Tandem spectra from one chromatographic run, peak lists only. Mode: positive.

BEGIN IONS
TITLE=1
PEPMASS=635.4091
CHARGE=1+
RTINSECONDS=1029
239.1317 204
252.1437 228
296.1733 484
310.2130 212
340.2180 456
396.2609 293
427.2311 277
441.3285 355
471.3492 639
484.3625 999
544.3882 306
559.3633 326
572.3768 270
618.4341 404
END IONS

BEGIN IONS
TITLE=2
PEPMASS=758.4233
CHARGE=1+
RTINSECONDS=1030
184.0013 147
289.1321 28
339.9689 116
493.2700 788
503.0087 23
529.3663 33
573.3969 90
617.6367 19
643.4441 20
705.2773 12
723.4550 17
739.8598 15
741.2739 999
742.0839 45
END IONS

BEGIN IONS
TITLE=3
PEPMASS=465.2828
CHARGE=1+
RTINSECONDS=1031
149.0742 21
167.1193 36
193.0764 44
237.0751 62
255.1317 41
353.1955 127
363.1495 41
391.2498 129
409.1742 73
419.3424 59
429.2268 35
437.2552 999
447.2311 194
448.2109 32
END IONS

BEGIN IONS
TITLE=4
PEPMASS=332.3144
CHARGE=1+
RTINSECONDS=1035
74.0632 49
86.0970 37
118.0620 32
122.0398 999
284.2596 275
314.2822 279
332.3190 651
END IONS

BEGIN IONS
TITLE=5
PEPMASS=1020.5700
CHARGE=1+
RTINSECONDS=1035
265.1505 95
493.2645 163
494.1994 185
495.2291 205
549.3593 112
550.3487 267
551.3435 168
777.3476 103
778.4433 455
779.4114 999
834.4670 340
835.4686 905
1002.3632 102
1003.4817 630
END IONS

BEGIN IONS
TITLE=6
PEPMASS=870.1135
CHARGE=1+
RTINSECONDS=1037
339.9396 162
468.0524 11
496.0345 999
496.6533 39
514.0306 78
853.1326 197
END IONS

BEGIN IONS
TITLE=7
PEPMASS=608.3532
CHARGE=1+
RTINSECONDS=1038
150.9231 189
165.0506 96
194.9915 58
209.0452 87
239.0032 55
253.0620 67
283.0242 270
291.1805 262
327.0210 68
335.2130 115
465.1469 999
552.3284 113
590.2510 39
591.3000 392
END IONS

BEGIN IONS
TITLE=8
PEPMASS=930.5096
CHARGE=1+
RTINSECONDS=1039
385.0458 125
535.5916 297
576.4950 164
670.5394 187
807.6230 464
810.5989 139
829.4625 176
884.8190 250
886.6103 135
894.4221 338
895.6108 220
900.4608 235
912.5257 999
913.4636 390
END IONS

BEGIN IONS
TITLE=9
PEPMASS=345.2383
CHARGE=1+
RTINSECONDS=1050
233.0732 82
245.1120 999
263.2326 22
271.1331 25
289.1234 148
299.1754 40
303.1397 22
309.0764 36
313.2023 289
315.2044 165
317.1417 33
326.3548 60
327.1891 566
328.1698 41
END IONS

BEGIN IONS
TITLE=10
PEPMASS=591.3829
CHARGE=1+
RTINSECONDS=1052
239.1156 189
296.1723 510
334.1796 160
383.2759 181
427.2931 492
440.3123 999
443.2672 104
457.2783 151
484.3961 107
485.3584 275
500.3524 168
515.3397 489
528.3393 234
574.4073 417
END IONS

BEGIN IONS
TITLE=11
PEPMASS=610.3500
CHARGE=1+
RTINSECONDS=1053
152.9599 233
165.0195 95
197.0012 46
209.0539 83
241.0122 51
253.0755 65
285.0447 298
291.1786 285
329.0660 62
335.2110 127
355.1106 41
466.1901 75
467.1664 999
593.3223 495
END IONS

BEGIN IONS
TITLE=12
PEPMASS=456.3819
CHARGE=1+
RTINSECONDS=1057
227.0719 764
251.0740 91
271.1431 108
288.2383 109
313.1131 999
315.1950 340
316.1529 382
333.2106 144
353.1809 347
377.2257 629
385.2776 306
386.2824 305
438.2451 160
439.2663 918
END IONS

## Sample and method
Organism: Homo sapiens
Acquired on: LTQ Orbitrap Velos
Preparation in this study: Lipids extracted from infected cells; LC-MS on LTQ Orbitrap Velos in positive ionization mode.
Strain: 2B4
Dose: MOI 5
Time: 60 h post-infection
Treatment: icSARS-CoV delta ORF6 mutant infection
Material: cells
Method: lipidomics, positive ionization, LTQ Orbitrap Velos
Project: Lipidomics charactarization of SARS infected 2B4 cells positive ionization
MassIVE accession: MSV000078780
